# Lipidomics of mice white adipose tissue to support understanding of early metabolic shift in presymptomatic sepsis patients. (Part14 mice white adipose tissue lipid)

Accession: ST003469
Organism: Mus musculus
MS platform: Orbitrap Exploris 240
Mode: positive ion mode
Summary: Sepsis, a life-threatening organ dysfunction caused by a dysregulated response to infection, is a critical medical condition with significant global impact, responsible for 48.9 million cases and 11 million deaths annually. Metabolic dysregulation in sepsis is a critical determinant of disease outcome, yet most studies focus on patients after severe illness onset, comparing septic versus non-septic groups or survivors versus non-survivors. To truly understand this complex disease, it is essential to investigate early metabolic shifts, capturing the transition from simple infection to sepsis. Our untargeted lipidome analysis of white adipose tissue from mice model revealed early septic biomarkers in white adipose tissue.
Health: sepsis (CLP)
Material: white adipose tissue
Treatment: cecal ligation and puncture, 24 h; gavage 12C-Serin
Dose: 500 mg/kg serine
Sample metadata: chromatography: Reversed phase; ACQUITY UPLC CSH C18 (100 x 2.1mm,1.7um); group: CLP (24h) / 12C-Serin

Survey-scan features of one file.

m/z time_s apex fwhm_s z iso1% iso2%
644.598 803 3.1e5 3 - - -
740.551 803 3.1e5 8 - - -
853.883 803 3.1e5 3 - - -
936.749 803 2.6e5 14 - - -
859.633 803 2.5e5 5 - - -
605.585 803 1.2e6 4 1 39 -
892.297 803 1.1e6 5 1 81 77
964.301 803 7.0e5 3 1 89 -
626.514 803 6.4e5 3 - - -
997.341 803 6.3e5 3 - - -
799.593 803 6.0e5 9 - - -
570.547 803 5.5e5 3 - - -
839.496 803 4.9e5 5 - - -
936.268 803 4.7e5 4 - - -
853.634 803 4.6e5 7 - - -
824.449 803 4.6e5 6 - - -
830.498 803 3.7e5 5 - - -
1242.167 803 3.7e5 3 - - -
985.933 803 3.2e5 3 - - -
950.506 803 2.9e5 5 - - -
772.622 804 8.7e5 5 1 40 -
1133.276 804 5.9e5 7 - - -
962.768 804 5.6e5 7 1 55 -
788.641 804 5.2e5 3 1 68 -
795.592 804 5.2e5 8 - - -
804.594 804 5.1e5 10 - - -
1020.759 804 4.9e5 5 - - -
794.599 804 4.9e5 5 - - -
833.617 804 4.4e5 5 3 79 -
1256.678 804 4.2e5 3 2 100 -
1222.249 804 4.1e5 11 - - -
1008.747 804 3.9e5 8 1 72 -
848.513 804 3.4e5 7 - - -
1225.247 804 2.3e5 12 - - -
565.567 805 2.2e6 5 1 37 -
638.656 805 1.8e6 5 1 44 -
598.541 805 7.3e5 3 - - -
603.496 805 7.1e5 3 1 46 -
1027.180 805 5.1e5 5 1 96 94
1132.275 805 4.9e5 5 - - -
587.549 805 4.5e5 5 - - -
1285.448 805 4.4e5 4 - - -
816.046 805 4.1e5 5 - - -
863.140 805 3.8e5 9 - - -
839.371 805 3.3e5 5 - - -
1020.157 805 3.1e5 5 - - -
1072.234 805 2.3e6 5 1 99 95
1086.250 805 1.9e6 5 1 98 98
1139.255 805 1.7e6 6 1 46 -
1050.151 805 1.2e6 5 - - -
1049.154 805 9.9e5 5 - - -
1163.285 805 9.6e5 6 - - -
1065.133 805 8.2e5 5 1 87 89
829.679 805 7.8e5 5 1 55 -
802.632 805 7.7e5 5 1 43 -
853.303 805 4.4e5 7 - - -
1256.428 805 4.2e5 5 - - -
1020.558 805 4.1e5 8 - - -
1032.170 805 4.1e5 5 - - -
1008.949 805 3.9e5 5 - - -
1043.975 805 3.4e5 5 - - -
904.674 805 3.0e5 4 - - -
1051.154 806 1.4e6 5 1 70 38
748.621 806 6.2e5 5 1 28 -
1031.967 806 4.6e5 5 - - -
1166.282 806 4.5e5 10 - - -
804.488 806 3.7e5 7 - - -
938.127 806 3.2e5 5 - - -
1227.658 806 2.9e5 6 - - -
1194.221 807 2.7e6 35 - - -
744.206 807 2.3e6 3 1 75 69
780.592 807 7.4e5 4 1 61 -
1078.399 807 4.4e5 4 - - -
1055.382 807 4.1e5 3 - - -
1055.584 807 3.6e5 5 - - -
1328.981 807 3.1e5 5 - - -
872.650 807 2.9e5 7 - - -
843.796 807 2.8e5 6 - - -
468.389 807 2.6e5 12 - - -
767.574 807 2.3e5 5 - - -
758.854 807 2.3e5 4 - - -
787.668 807 2.3e5 3 - - -
758.998 807 2.3e5 7 - - -
662.572 807 2.4e6 8 1 44 -
799.668 807 2.3e6 4 1 47 14
667.528 807 1.4e6 8 1 49 -
1199.221 807 6.9e5 18 1 50 -
683.501 807 5.8e5 5 - - -
1066.792 807 4.6e5 4 - - -
1078.600 807 4.1e5 5 - - -
1238.262 807 3.4e5 14 - - -
1226.323 807 3.4e5 7 - - -
819.194 807 3.3e5 3 - - -
1055.184 807 3.0e5 6 - - -
1314.470 807 3.0e5 5 2 85 -
1329.223 807 2.5e5 5 - - -
1343.490 807 2.5e5 4 - - -
760.464 807 2.2e5 9 - - -
709.515 808 8.2e5 18 - - -
288.922 808 4.5e5 16 - - -
1066.991 808 4.0e5 5 - - -
1101.615 808 3.6e5 5 - - -
1078.801 808 3.3e5 3 - - -
911.345 808 2.5e5 6 - - -
1089.807 808 2.4e5 3 - - -
901.672 808 2.4e5 6 3 109 -
1372.763 808 2.4e5 5 - - -
624.556 809 1.7e6 5 1 43 -
629.512 809 1.3e6 4 1 42 -
645.486 809 5.7e5 4 - - -
971.298 809 4.7e5 3 1 64 -
921.018 809 4.2e5 3 - - -
792.022 809 3.2e5 5 - - -
901.840 809 3.2e5 5 3 96 -
800.599 809 2.8e5 4 - - -
1101.817 809 2.7e5 7 - - -
1101.413 809 2.6e5 4 - - -
964.780 809 2.5e5 12 - - -
1090.409 809 2.3e5 3 - - -
930.858 809 4.3e5 4 - - -
1125.032 809 3.6e5 5 - - -
1113.425 809 3.2e5 4 - - -
1125.233 809 3.0e5 4 - - -
852.267 809 3.0e5 3 - - -
695.523 809 3.0e5 3 - - -
1117.351 809 2.2e5 9 - - -
283.175 809 2.2e5 10 - - -
783.730 809 2.1e5 3 - - -
690.567 810 4.0e5 5 1 48 -
882.156 810 3.8e5 5 - - -
1102.014 810 3.4e5 3 - - -
792.165 810 2.3e5 5 - - -
930.691 810 2.1e5 5 - - -
1141.200 811 4.9e5 3 1 91 39
1156.185 811 4.0e5 4 1 86 58
1113.227 811 3.8e5 4 - - -
1148.250 811 3.7e5 4 - - -
1125.434 811 3.5e5 4 - - -
1124.836 811 3.1e5 3 - - -
979.396 811 3.0e5 4 - - -
825.330 811 2.8e5 5 - - -
1160.260 811 2.7e5 5 - - -
1006.167 811 2.7e6 4 1 88 49
990.183 811 2.5e6 4 - - -
1005.166 811 2.5e6 4 - - -
989.188 811 2.3e6 4 - - -
967.212 811 2.1e6 3 1 95 82
1162.284 811 1.0e6 5 - - -
1119.223 811 9.4e5 4 1 88 60
1176.292 811 8.4e5 12 1 115 87
1118.222 811 8.3e5 5 - - -
1165.283 811 7.0e5 5 - - -
1085.345 811 6.4e5 7 1 104 -
1084.344 811 5.9e5 6 - - -
1011.251 811 5.9e5 5 - - -
950.205 811 5.6e5 3 - - -
1010.249 811 4.6e5 3 - - -
774.636 811 4.2e5 6 1 55 -
627.539 811 4.1e5 7 - - -
1025.261 811 4.1e5 5 - - -
1140.212 811 3.8e5 3 - - -
921.185 811 3.5e5 5 - - -
877.162 811 3.5e5 4 - - -
879.158 811 3.5e5 5 - - -
1159.857 811 3.5e5 3 - - -
1155.183 811 3.4e5 6 - - -
940.536 811 2.7e5 5 - - -
1167.281 811 2.6e5 3 - - -
777.235 811 2.5e5 8 - - -
969.555 811 2.4e5 5 - - -
808.891 811 2.3e5 3 - - -
228.105 811 2.2e5 12 - - -
1175.282 812 4.7e5 12 - - -
802.248 812 4.2e5 3 - - -
804.248 812 3.4e5 3 - - -
1136.843 812 2.9e5 5 - - -
979.227 812 2.6e5 3 - - -
1447.159 813 4.6e5 4 1 95 -
969.726 813 3.9e5 4 - - -
1340.333 813 2.9e5 5 - - -
1194.684 813 2.6e5 3 - - -
998.911 813 2.1e5 3 - - -
862.287 813 1.5e6 4 1 70 66
998.292 813 1.0e6 5 - - -
569.434 813 3.8e5 5 - - -
1002.286 813 3.7e5 3 - - -
1450.160 813 2.9e5 5 - - -
981.333 814 2.2e6 3 1 79 41
980.333 814 2.2e6 4 - - -
817.193 814 2.0e6 3 1 77 55
945.199 814 1.1e6 4 1 80 99
548.504 814 1.0e6 7 1 42 -
931.220 814 7.2e5 3 - - -
930.223 814 7.0e5 3 - - -
1387.193 814 6.3e5 3 1 104 104
929.222 814 6.3e5 3 - - -
1284.275 814 5.4e5 6 1 85 93
1342.335 814 3.9e5 5 1 68 -
1296.343 814 2.7e5 3 - - -
626.536 815 9.1e5 7 - - -
